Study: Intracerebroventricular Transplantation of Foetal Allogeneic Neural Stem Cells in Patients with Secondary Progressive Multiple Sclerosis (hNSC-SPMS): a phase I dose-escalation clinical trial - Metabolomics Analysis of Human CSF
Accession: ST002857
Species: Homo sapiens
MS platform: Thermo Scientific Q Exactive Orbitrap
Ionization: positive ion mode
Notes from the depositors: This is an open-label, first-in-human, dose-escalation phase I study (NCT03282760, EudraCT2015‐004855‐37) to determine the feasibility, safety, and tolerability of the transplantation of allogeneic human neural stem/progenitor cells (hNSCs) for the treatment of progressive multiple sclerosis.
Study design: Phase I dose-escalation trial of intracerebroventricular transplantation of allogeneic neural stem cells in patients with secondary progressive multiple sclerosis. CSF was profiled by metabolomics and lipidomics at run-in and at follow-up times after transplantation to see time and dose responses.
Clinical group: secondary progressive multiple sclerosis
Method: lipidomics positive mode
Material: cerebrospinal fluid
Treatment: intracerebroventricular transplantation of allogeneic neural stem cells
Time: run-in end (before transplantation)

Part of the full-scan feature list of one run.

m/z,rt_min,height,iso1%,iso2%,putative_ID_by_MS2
702.2131,2.56,3.5e7,65,52,
743.2393,2.56,1.0e7,68,51,
690.1397,2.56,1.2e6,61,45,
707.1680,2.56,1.1e6,64,48,
730.2444,2.56,5.9e5,68,48,
371.3155,2.56,5.2e5,25,-,
723.1423,2.56,4.0e5,70,61,
688.1608,2.64,4.4e5,60,33,
631.1939,2.64,3.7e5,35,9,
338.3417,2.66,4.2e6,24,3,
642.2103,2.66,3.5e6,56,38,
683.2368,2.66,1.0e6,61,43,
776.2321,2.68,3.6e6,72,58,
817.2585,2.68,2.6e6,76,60,
762.1802,2.77,6.2e5,70,55,
716.2292,2.79,3.8e5,68,51,
891.2775,2.81,5.4e5,79,66,
850.2511,2.81,4.0e5,82,63,
244.1393,3.05,1.2e6,-,-,
345.1248,3.05,3.9e5,33,27,
263.1705,3.07,1.0e6,-,-,
203.1129,3.10,1.5e6,-,-,
200.0596,3.16,6.1e5,-,-,
260.1171,3.16,3.7e5,12,-,
663.4539,3.18,3.8e5,44,11,
219.0906,3.23,4.3e5,14,-,
191.1067,3.75,4.6e5,-,-,
376.2119,3.77,2.1e6,-,-,Bisphenol A (2;3-dihydroxypropyl) glycidyl ether; C21H26O5 [M+NH4]+
256.2635,3.77,1.2e6,18,-,C16H34NO+
284.2949,3.77,7.8e5,-,-,
183.1858,3.77,6.3e5,-,-,C11H23N2+
419.2429,3.77,4.2e5,-,-,
377.1960,4.07,3.6e5,-,-,
478.3166,4.29,5.8e5,-,-,
377.2153,4.40,5.0e5,-,-,
436.2695,4.42,9.9e5,27,-,
466.2591,4.42,4.2e5,-,-,C28H36NO5+
202.0925,4.42,4.0e5,11,-,
358.2014,4.44,1.8e6,24,-,C21H28NO4+
197.2014,4.44,8.9e5,-,-,C12H25N2+
484.2696,4.44,8.5e5,-,-,C28H38NO6+
209.1173,4.64,1.6e6,-,-,C12H17O3+
394.2226,4.70,2.5e6,23,-,C21H28O6 [M+NH4]+
418.2589,4.70,7.1e5,-,-,C24H36NO5+
203.1130,4.77,2.4e6,9,15,
184.0821,4.77,1.6e6,3,14,
263.1705,4.77,1.6e6,17,13,
244.1396,4.77,1.3e6,13,13,
200.0597,4.77,1.2e6,8,-,
219.0906,4.77,1.0e6,11,6,
260.1173,4.77,6.4e5,10,-,
132.1385,4.77,6.3e5,9,-,C7H18NO+
345.1249,4.77,6.0e5,37,28,
361.1023,4.77,4.5e5,20,-,
279.1482,4.77,4.5e5,12,-,
199.0015,4.79,1.5e6,7,41,
139.9880,4.79,6.9e5,-,-,
199.9994,4.79,6.7e5,-,-,
218.0325,4.79,5.9e5,-,-,
181.0147,4.79,4.6e5,7,45,
219.0304,4.79,4.2e5,-,-,
159.0191,4.79,4.1e5,-,-,
